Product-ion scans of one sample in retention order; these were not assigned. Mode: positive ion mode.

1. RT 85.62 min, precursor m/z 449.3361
[431.530,100%] | [291.240,57%] | [141.173,45%] | [290.212,44%] | [432.322,28%] | [309.345,23%] | [389.322,22%] | [433.276,21%] | [289.166,20%] | [391.428,14%] | [308.315,12%] | [143.114,8%] | [413.367,8%] | [405.365,6%]

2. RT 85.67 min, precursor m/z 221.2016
[221.201,100%] | [160.927,1%] | [165.055,1%] | [193.122,1%] | [192.162,1%] | [151.123,1%] | [179.107,1%] | [175.112,1%]

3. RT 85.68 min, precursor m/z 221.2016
[203.163,100%] | [193.231,24%] | [164.999,24%] | [204.165,24%] | [175.156,16%] | [163.194,13%] | [161.176,13%] | [177.216,11%] | [139.114,7%] | [151.129,7%] | [109.101,7%] | [166.139,5%] | [185.174,4%]

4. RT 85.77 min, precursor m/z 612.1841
[357.067,100%] | [355.070,63%] | [356.070,40%] | [221.084,22%] | [149.045,15%] | [239.094,15%] | [417.035,13%] | [299.062,13%] | [301.059,13%] | [285.009,11%] | [223.081,9%] | [402.983,8%] | [287.007,8%] | [281.051,7%]

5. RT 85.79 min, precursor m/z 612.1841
[357.107,100%] | [355.086,62%] | [356.076,38%] | [595.344,11%] | [579.289,9%] | [594.499,8%] | [373.242,7%] | [281.111,4%]

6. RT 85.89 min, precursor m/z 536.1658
[299.062,100%] | [281.051,58%] | [149.045,50%] | [415.037,44%] | [344.976,23%] | [359.029,17%] | [167.055,16%] | [417.857,10%] | [223.064,10%] | [221.084,10%] | [476.870,10%] | [341.018,8%] | [239.095,7%]

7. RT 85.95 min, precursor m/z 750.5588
[732.651,100%] | [690.523,37%] | [387.105,33%] | [364.378,23%] | [733.682,19%] | [626.654,19%] | [390.454,18%] | [715.811,16%] | [691.564,14%] | [692.643,14%] | [714.664,12%] | [707.848,12%] | [741.991,11%] | [665.543,11%]

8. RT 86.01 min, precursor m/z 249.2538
[132.138,100%] | [118.123,36%]

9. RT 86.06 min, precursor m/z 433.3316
[98.984,100%] | [210.950,30%] | [208.953,24%] | [320.919,5%]

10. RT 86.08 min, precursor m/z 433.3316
[320.930,100%] | [322.949,72%] | [275.054,22%] | [415.501,20%] | [289.198,17%] | [319.076,12%] | [416.373,12%] | [141.050,12%] | [210.951,11%] | [321.997,10%] | [209.040,9%] | [324.077,8%] | [293.286,6%] | [345.224,4%]

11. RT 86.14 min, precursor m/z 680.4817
[662.596,100%] | [663.645,69%] | [644.529,31%] | [624.558,30%] | [622.670,17%] | [620.648,16%] | [595.324,14%] | [621.618,12%] | [568.625,11%] | [592.465,10%] | [634.983,9%] | [606.291,8%] | [607.769,7%] | [623.747,7%]

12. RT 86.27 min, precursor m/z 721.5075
[703.765,100%] | [661.705,97%] | [704.701,68%] | [184.128,38%] | [703.031,34%] | [685.187,24%] | [595.615,21%] | [547.539,20%] | [559.703,17%] | [619.659,17%] | [660.892,16%] | [574.875,15%] | [517.558,15%] | [647.512,15%]

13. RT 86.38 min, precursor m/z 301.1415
[283.246,100%] | [240.240,68%] | [284.057,45%] | [255.281,28%] | [245.274,26%] | [181.181,15%] | [170.011,15%] | [260.275,10%] | [199.182,9%] | [244.212,8%] | [225.262,8%] | [258.281,7%] | [259.139,7%] | [149.157,7%]

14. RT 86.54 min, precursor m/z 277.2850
[146.137,100%] | [132.133,37%] | [259.232,13%]

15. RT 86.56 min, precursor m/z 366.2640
[348.343,100%] | [349.297,74%] | [309.095,20%] | [308.289,20%] | [324.243,18%] | [306.128,16%] | [330.248,15%] | [304.312,15%] | [279.144,13%] | [284.237,12%] | [321.307,12%] | [331.395,12%] | [282.217,11%] | [322.396,9%]

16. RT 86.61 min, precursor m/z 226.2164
[166.062,100%] | [167.116,77%] | [86.062,35%] | [141.102,20%] | [100.061,19%] | [150.136,18%] | [208.146,18%] | [209.218,14%] | [184.152,5%] | [168.190,5%] | [123.126,5%] | [165.103,4%]

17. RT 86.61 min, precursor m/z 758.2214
[184.073,100%] | [299.062,66%] | [359.028,51%] | [149.045,41%] | [281.051,38%] | [415.036,31%] | [355.069,27%] | [221.084,25%] | [225.043,24%] | [341.018,21%] | [239.095,16%] | [344.976,13%] | [167.055,13%] | [285.009,10%]

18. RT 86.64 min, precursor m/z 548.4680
[133.085,100%] | [109.101,88%] | [259.800,71%] | [192.155,70%] | [116.064,70%] | [269.722,67%] | [166.033,65%] | [541.753,65%] | [116.969,64%] | [136.936,63%] | [158.192,62%]

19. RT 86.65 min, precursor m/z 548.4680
[530.512,100%] | [531.489,80%] | [475.568,59%] | [490.425,22%] | [489.484,19%] | [463.230,16%] | [488.512,16%] | [471.462,15%] | [461.386,15%] | [539.288,13%] | [380.382,10%] | [512.289,9%] | [417.445,8%] | [497.036,8%]

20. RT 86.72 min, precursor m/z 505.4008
[487.497,100%] | [417.393,26%] | [488.396,22%] | [445.408,20%] | [447.486,20%] | [283.094,17%] | [497.413,15%] | [469.471,10%] | [431.374,10%] | [496.568,9%] | [281.130,8%] | [489.252,8%] | [420.357,7%] | [463.039,7%]

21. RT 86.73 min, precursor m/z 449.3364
[431.378,100%] | [290.248,61%] | [291.235,51%] | [142.134,48%] | [141.125,41%] | [309.362,29%] | [389.335,21%] | [433.122,20%] | [289.189,17%] | [308.270,17%] | [432.285,16%] | [391.446,16%] | [413.498,15%] | [99.079,9%]

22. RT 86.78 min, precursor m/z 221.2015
[221.201,100%] | [160.927,1%] | [165.054,1%] | [192.162,1%] | [179.107,1%] | [193.122,1%] | [151.123,1%] | [175.112,1%]

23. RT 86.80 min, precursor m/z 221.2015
[203.241,100%] | [179.196,37%] | [161.119,26%] | [165.037,17%] | [163.204,12%] | [104.098,11%] | [162.051,9%] | [151.091,9%] | [164.137,6%] | [177.194,5%] | [133.136,4%] | [113.136,4%]

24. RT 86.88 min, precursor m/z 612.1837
[357.068,100%] | [355.070,70%] | [356.070,39%] | [285.009,28%] | [221.084,28%] | [149.045,26%] | [287.006,21%] | [299.062,20%] | [239.095,20%] | [301.059,16%] | [402.983,13%] | [223.081,13%] | [286.010,12%] | [417.034,12%]

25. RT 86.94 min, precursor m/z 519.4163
[501.523,100%] | [483.534,26%] | [502.578,26%] | [503.314,23%] | [461.527,16%] | [281.133,12%] | [459.327,10%] | [369.259,9%] | [434.304,9%] | [457.759,9%] | [460.829,8%] | [333.296,8%] | [327.392,8%] | [343.308,7%]

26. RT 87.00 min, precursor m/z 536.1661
[299.062,100%] | [281.051,56%] | [415.037,55%] | [149.045,41%] | [359.029,17%] | [476.871,16%] | [344.977,13%] | [167.056,13%] | [223.064,10%] | [503.108,10%] | [221.084,9%] | [417.857,8%] | [341.018,7%] | [239.095,6%]

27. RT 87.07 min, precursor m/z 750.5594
[732.907,100%] | [390.368,77%] | [733.763,73%] | [364.395,64%] | [732.097,53%] | [626.730,45%] | [691.508,32%] | [714.811,31%] | [633.013,30%] | [634.499,28%] | [690.629,27%] | [387.300,25%] | [609.646,24%] | [715.900,23%]

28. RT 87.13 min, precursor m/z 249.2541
[132.138,100%] | [118.123,37%]

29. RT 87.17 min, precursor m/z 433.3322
[98.984,100%] | [210.950,29%] | [208.953,20%]

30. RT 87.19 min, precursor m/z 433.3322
[320.971,100%] | [322.964,85%] | [415.404,21%] | [289.113,21%] | [275.241,15%] | [141.139,15%] | [319.014,12%] | [211.057,11%] | [127.150,11%] | [416.425,10%] | [321.970,10%] | [307.285,7%] | [375.295,7%] | [323.942,5%]

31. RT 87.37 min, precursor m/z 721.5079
[184.073,100%] | [185.078,7%] | [437.199,6%] | [357.149,5%] | [113.058,5%] | [700.818,5%] | [178.217,5%] | [533.373,4%]

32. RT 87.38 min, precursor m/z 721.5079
[703.859,100%] | [661.476,71%] | [702.935,42%] | [704.901,31%] | [647.586,20%] | [595.560,18%] | [184.030,17%] | [663.728,16%] | [662.968,16%] | [685.823,16%] | [636.652,14%] | [548.207,13%] | [677.566,13%] | [676.102,12%]

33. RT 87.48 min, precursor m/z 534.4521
[516.558,100%] | [517.495,98%] | [474.331,38%] | [475.110,30%] | [449.381,21%] | [525.615,19%] | [476.355,19%] | [499.402,15%] | [385.290,14%] | [461.320,13%] | [362.363,12%] | [296.323,11%] | [515.686,11%] | [458.301,11%]

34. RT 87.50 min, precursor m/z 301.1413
[283.289,100%] | [284.210,42%] | [258.820,24%] | [243.021,20%] | [137.174,16%] | [273.301,15%] | [195.226,13%] | [149.090,11%] | [223.068,10%] | [199.227,10%] | [242.273,9%] | [173.184,9%] | [147.188,8%] | [241.293,8%]

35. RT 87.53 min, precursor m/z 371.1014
[285.009,100%] | [355.070,59%] | [352.393,25%] | [133.085,10%] | [266.996,10%] | [299.065,9%] | [223.093,8%] | [149.043,7%] | [206.801,6%] | [137.057,6%] | [140.109,6%] | [344.141,6%] | [318.057,6%] | [346.799,6%]

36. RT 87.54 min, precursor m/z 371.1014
[355.139,100%] | [259.211,12%] | [353.354,7%] | [241.205,5%]

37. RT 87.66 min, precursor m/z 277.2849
[146.129,100%] | [132.105,37%] | [259.218,10%] | [235.242,6%] | [203.118,4%]

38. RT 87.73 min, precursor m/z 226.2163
[166.087,100%] | [167.128,99%] | [86.094,35%] | [150.077,31%] | [141.115,30%] | [208.139,27%] | [209.251,18%] | [168.096,9%] | [165.214,7%] | [169.142,6%] | [72.073,6%] | [155.159,6%] | [184.210,4%]

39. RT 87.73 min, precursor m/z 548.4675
[106.921,100%] | [95.950,88%] | [95.086,83%] | [109.101,79%] | [133.086,79%] | [417.064,76%] | [403.218,68%] | [399.392,67%] | [151.075,64%]

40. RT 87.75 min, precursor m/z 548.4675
[530.614,100%] | [475.571,87%] | [531.599,53%] | [488.248,14%] | [463.428,13%] | [539.887,13%] | [490.450,11%] | [489.495,11%] | [471.441,11%] | [532.486,10%] | [512.456,9%] | [474.561,9%] | [529.696,8%] | [306.128,7%]

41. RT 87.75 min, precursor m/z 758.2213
[184.073,100%] | [299.062,66%] | [359.029,50%] | [149.045,42%] | [281.051,31%] | [415.037,28%] | [341.018,25%] | [221.084,22%] | [355.070,21%] | [225.043,20%] | [167.055,16%] | [344.976,16%] | [239.095,15%] | [285.010,12%]

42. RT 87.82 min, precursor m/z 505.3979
[487.514,100%] | [497.019,30%] | [445.310,24%] | [447.399,20%] | [431.242,20%] | [281.099,16%] | [488.460,15%] | [283.159,15%] | [420.481,13%] | [469.547,13%] | [429.397,12%] | [417.436,12%] | [282.061,9%] | [403.413,8%]

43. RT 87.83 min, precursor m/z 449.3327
[431.476,100%] | [291.172,68%] | [290.215,54%] | [433.234,27%] | [389.382,21%] | [432.509,16%] | [309.238,16%] | [391.452,11%] | [430.875,11%] | [85.075,10%] | [308.307,9%] | [150.029,7%] | [99.061,7%] | [408.495,6%]

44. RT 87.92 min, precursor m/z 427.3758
[269.213,100%] | [315.310,70%] | [185.196,51%] | [409.418,27%] | [297.178,26%] | [427.380,22%] | [287.331,21%] | [410.325,16%] | [129.093,13%] | [203.227,10%] | [343.273,8%] | [367.369,7%] | [391.432,6%] | [369.268,5%]

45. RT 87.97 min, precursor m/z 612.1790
[357.067,100%] | [355.070,62%] | [356.070,38%] | [221.084,30%] | [285.010,30%] | [149.045,29%] | [287.006,24%] | [299.062,20%] | [239.095,20%] | [301.058,16%] | [402.983,15%] | [223.080,12%] | [286.009,11%] | [417.034,11%]

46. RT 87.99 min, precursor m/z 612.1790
[357.097,100%] | [355.112,61%] | [356.101,33%] | [595.372,13%] | [579.226,11%] | [594.592,7%] | [593.588,7%] | [373.236,6%] | [221.042,5%] | [283.082,4%] | [371.205,4%]

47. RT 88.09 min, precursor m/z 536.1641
[299.062,100%] | [415.036,55%] | [281.051,54%] | [149.045,41%] | [476.870,15%] | [359.029,15%] | [167.055,12%] | [344.976,12%] | [223.063,10%] | [221.084,9%] | [503.107,9%] | [341.018,7%] | [417.857,7%] | [239.095,6%]

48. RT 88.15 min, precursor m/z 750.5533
[732.812,100%] | [626.877,37%] | [390.394,36%] | [364.390,28%] | [690.786,17%] | [387.069,16%] | [392.445,14%] | [665.385,13%] | [666.427,11%] | [734.124,10%] | [549.402,9%] | [600.297,9%] | [662.854,8%] | [676.807,8%]

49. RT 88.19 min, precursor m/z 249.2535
[132.138,100%] | [118.123,34%]

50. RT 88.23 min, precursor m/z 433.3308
[98.984,100%] | [210.950,28%] | [208.953,21%] | [320.920,4%]

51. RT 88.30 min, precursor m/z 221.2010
[221.201,100%] | [160.927,1%] | [165.054,1%] | [179.107,1%]

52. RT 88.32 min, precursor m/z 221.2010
[203.165,100%] | [179.204,27%] | [165.177,16%] | [161.185,16%] | [180.043,14%] | [108.105,6%] | [164.196,6%] | [159.130,5%]

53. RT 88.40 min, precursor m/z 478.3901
[419.852,100%] | [360.839,43%] | [322.915,29%] | [304.904,13%] | [478.393,11%] | [418.858,7%] | [263.901,7%] | [109.101,6%] | [123.117,4%]

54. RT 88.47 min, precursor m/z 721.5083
[703.961,100%] | [703.263,69%] | [661.342,42%] | [595.444,30%] | [704.817,22%] | [184.092,19%] | [685.461,18%] | [533.500,18%] | [662.114,18%] | [663.542,17%] | [705.704,15%] | [636.369,12%] | [371.252,12%] | [605.503,12%]

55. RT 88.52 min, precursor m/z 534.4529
[517.565,100%] | [476.528,42%] | [475.577,35%] | [515.979,32%] | [447.541,23%] | [446.424,20%] | [449.096,19%] | [386.455,18%] | [385.300,17%] | [388.446,16%] | [491.132,15%] | [461.538,15%] | [489.311,14%] | [478.482,12%]

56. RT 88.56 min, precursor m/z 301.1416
[283.241,100%] | [240.259,87%] | [241.257,33%] | [284.206,30%] | [259.310,21%] | [197.218,18%] | [177.219,18%] | [223.196,17%] | [282.176,17%] | [231.242,14%] | [171.112,14%] | [173.081,13%] | [198.974,12%] | [243.241,9%]

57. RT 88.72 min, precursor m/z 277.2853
[146.152,100%] | [132.112,41%] | [259.237,11%] | [235.167,7%] | [203.107,5%] | [221.222,4%]

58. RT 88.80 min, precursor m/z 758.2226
[184.073,100%] | [299.062,72%] | [359.028,43%] | [415.036,42%] | [281.051,39%] | [355.070,34%] | [149.045,29%] | [221.084,22%] | [341.018,20%] | [429.089,20%] | [225.043,18%] | [239.095,14%] | [167.055,10%] | [503.107,9%]

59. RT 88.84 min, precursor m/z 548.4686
[530.419,100%] | [475.562,91%] | [531.484,73%] | [539.898,16%] | [463.230,15%] | [461.358,13%] | [464.240,13%] | [474.535,12%] | [513.618,12%] | [362.432,11%] | [512.682,8%] | [505.524,8%] | [485.453,8%] | [235.259,8%]

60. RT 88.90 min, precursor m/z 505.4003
[487.652,100%] | [445.443,29%] | [488.779,23%] | [283.171,19%] | [469.717,18%] | [447.349,17%] | [281.302,15%] | [459.473,14%] | [496.441,11%] | [355.694,10%] | [282.142,9%] | [428.139,9%] | [417.268,8%] | [489.658,7%]

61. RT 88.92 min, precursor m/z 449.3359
[431.417,100%] | [290.317,77%] | [291.257,64%] | [141.168,56%] | [142.146,52%] | [309.291,33%] | [308.293,27%] | [289.335,27%] | [433.216,26%] | [432.412,20%] | [99.090,18%] | [391.361,16%] | [440.059,11%] | [361.387,10%]

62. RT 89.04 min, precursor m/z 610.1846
[355.070,100%] | [285.010,28%] | [221.084,24%] | [299.062,21%] | [239.095,17%] | [149.045,16%] | [281.051,11%] | [400.985,10%] | [415.037,9%] | [591.662,9%] | [418.995,7%] | [353.398,7%] | [296.331,6%] | [297.335,5%]

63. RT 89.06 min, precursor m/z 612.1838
[357.068,100%] | [355.070,61%] | [356.070,43%] | [221.084,27%] | [285.010,25%] | [299.062,21%] | [149.045,21%] | [287.007,20%] | [239.095,17%] | [301.058,15%] | [402.983,14%] | [417.035,12%] | [281.052,11%] | [223.081,11%]

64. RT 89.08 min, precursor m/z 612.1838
[357.194,100%] | [355.131,63%] | [356.138,40%] | [594.621,10%] | [595.429,10%] | [579.152,9%] | [373.227,6%] | [283.160,6%] | [281.137,6%] | [593.699,5%]

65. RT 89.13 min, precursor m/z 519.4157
[501.447,100%] | [459.448,17%] | [461.412,17%] | [502.470,15%] | [281.001,11%] | [503.234,10%] | [483.338,10%] | [510.956,9%] | [487.407,8%] | [445.387,7%] | [417.316,7%] | [475.656,7%] | [251.236,7%] | [434.424,6%]

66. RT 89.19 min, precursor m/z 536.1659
[299.062,100%] | [281.051,58%] | [149.045,49%] | [415.037,43%] | [344.976,21%] | [359.029,17%] | [167.055,16%] | [476.870,11%] | [417.857,11%] | [221.084,10%] | [223.063,10%] | [341.018,8%] | [239.095,6%] | [326.966,4%]

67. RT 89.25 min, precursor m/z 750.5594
[732.645,100%] | [733.761,43%] | [364.402,40%] | [690.713,37%] | [626.829,36%] | [715.772,25%] | [663.720,18%] | [714.710,16%] | [692.783,13%] | [708.116,13%] | [676.741,11%] | [632.922,11%] | [387.024,10%] | [705.696,9%]

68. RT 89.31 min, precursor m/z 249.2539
[132.138,100%] | [118.123,37%]

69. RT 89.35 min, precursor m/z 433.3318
[98.984,100%] | [210.950,28%] | [208.953,21%]

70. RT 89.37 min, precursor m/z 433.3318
[320.971,100%] | [322.982,75%] | [289.166,19%] | [275.228,18%] | [141.096,13%] | [210.986,12%] | [318.985,12%] | [127.112,10%] | [416.385,9%] | [322.017,8%] | [209.055,7%] | [307.340,7%] | [323.995,7%] | [375.430,5%]

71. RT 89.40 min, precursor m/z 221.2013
[221.201,100%] | [192.162,1%] | [151.123,1%] | [160.926,1%] | [165.055,1%] | [179.106,1%] | [177.048,1%] | [137.060,1%] | [193.122,1%]

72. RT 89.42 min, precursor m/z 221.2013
[203.181,100%] | [163.205,44%] | [179.185,22%] | [204.220,18%] | [193.149,17%] | [137.147,14%] | [162.059,14%] | [180.092,11%] | [133.126,5%] | [157.135,5%]

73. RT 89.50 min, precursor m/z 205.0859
[187.130,100%] | [149.017,72%] | [163.116,44%] | [169.167,29%] | [121.081,28%] | [188.114,23%] | [177.132,16%] | [161.152,15%] | [163.933,13%] | [93.124,10%] | [159.184,6%] | [144.088,6%] | [145.059,5%]

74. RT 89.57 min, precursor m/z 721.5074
[184.073,100%] | [185.077,7%] | [357.147,6%] | [106.907,6%] | [387.136,6%] | [574.785,5%] | [93.917,5%] | [221.250,5%] | [255.829,5%] | [546.067,5%] | [173.787,5%] | [313.162,5%] | [114.069,5%] | [242.886,5%]

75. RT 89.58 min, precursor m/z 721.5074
[703.786,100%] | [702.842,66%] | [661.633,62%] | [704.765,56%] | [663.525,31%] | [595.307,20%] | [675.730,20%] | [589.631,18%] | [637.482,17%] | [636.454,17%] | [575.746,15%] | [660.693,13%] | [467.413,12%] | [603.899,12%]

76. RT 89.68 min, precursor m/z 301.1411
[245.229,100%] | [259.288,47%] | [273.236,36%] | [161.211,27%] | [284.277,26%] | [189.037,21%] | [266.257,19%] | [221.169,16%] | [210.849,14%] | [125.038,13%] | [218.166,12%] | [200.060,12%] | [228.162,11%] | [129.092,11%]

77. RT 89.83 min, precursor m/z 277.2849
[146.126,100%] | [132.138,31%] | [259.268,11%] | [203.149,6%] | [235.262,5%] | [221.223,4%]

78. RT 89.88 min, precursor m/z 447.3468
[289.102,100%] | [141.054,58%] | [307.183,31%] | [431.010,11%] | [99.135,9%] | [148.962,5%]

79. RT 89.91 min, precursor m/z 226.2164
[166.086,100%] | [167.128,86%] | [86.108,28%] | [208.229,28%] | [100.114,27%] | [141.075,22%] | [150.076,15%] | [209.216,8%] | [123.109,8%] | [167.989,6%] | [155.156,6%] | [72.077,4%] | [210.074,4%]

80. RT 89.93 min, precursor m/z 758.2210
[184.073,100%] | [299.062,65%] | [359.029,51%] | [149.045,47%] | [281.051,38%] | [415.036,31%] | [221.084,24%] | [355.070,24%] | [341.018,22%] | [225.043,22%] | [167.055,16%] | [344.976,15%] | [239.095,15%] | [285.010,10%]

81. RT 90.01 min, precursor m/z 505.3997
[487.526,100%] | [497.053,24%] | [445.428,23%] | [488.530,20%] | [447.447,16%] | [281.168,14%] | [417.394,14%] | [283.147,14%] | [469.510,13%] | [431.405,11%] | [282.118,8%] | [221.159,7%] | [489.241,7%] | [459.539,6%]

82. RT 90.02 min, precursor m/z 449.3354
[431.510,100%] | [291.234,64%] | [290.198,53%] | [141.094,41%] | [142.130,35%] | [433.160,26%] | [289.296,17%] | [309.263,16%] | [308.235,15%] | [413.445,12%] | [99.124,12%] | [430.693,11%] | [432.340,10%] | [307.377,7%]

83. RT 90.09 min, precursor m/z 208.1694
[208.169,100%] | [166.159,1%]

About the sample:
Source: Homo sapiens
MS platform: LTQ Orbitrap Velos
Study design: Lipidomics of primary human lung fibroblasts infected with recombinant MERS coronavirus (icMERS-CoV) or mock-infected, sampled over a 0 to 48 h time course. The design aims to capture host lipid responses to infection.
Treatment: icMERS-CoV infection
Time: 48 h
Method: lipidomics LC-MS/MS, HSST3 column, positive mode
Material: primary lung fibroblasts
Study: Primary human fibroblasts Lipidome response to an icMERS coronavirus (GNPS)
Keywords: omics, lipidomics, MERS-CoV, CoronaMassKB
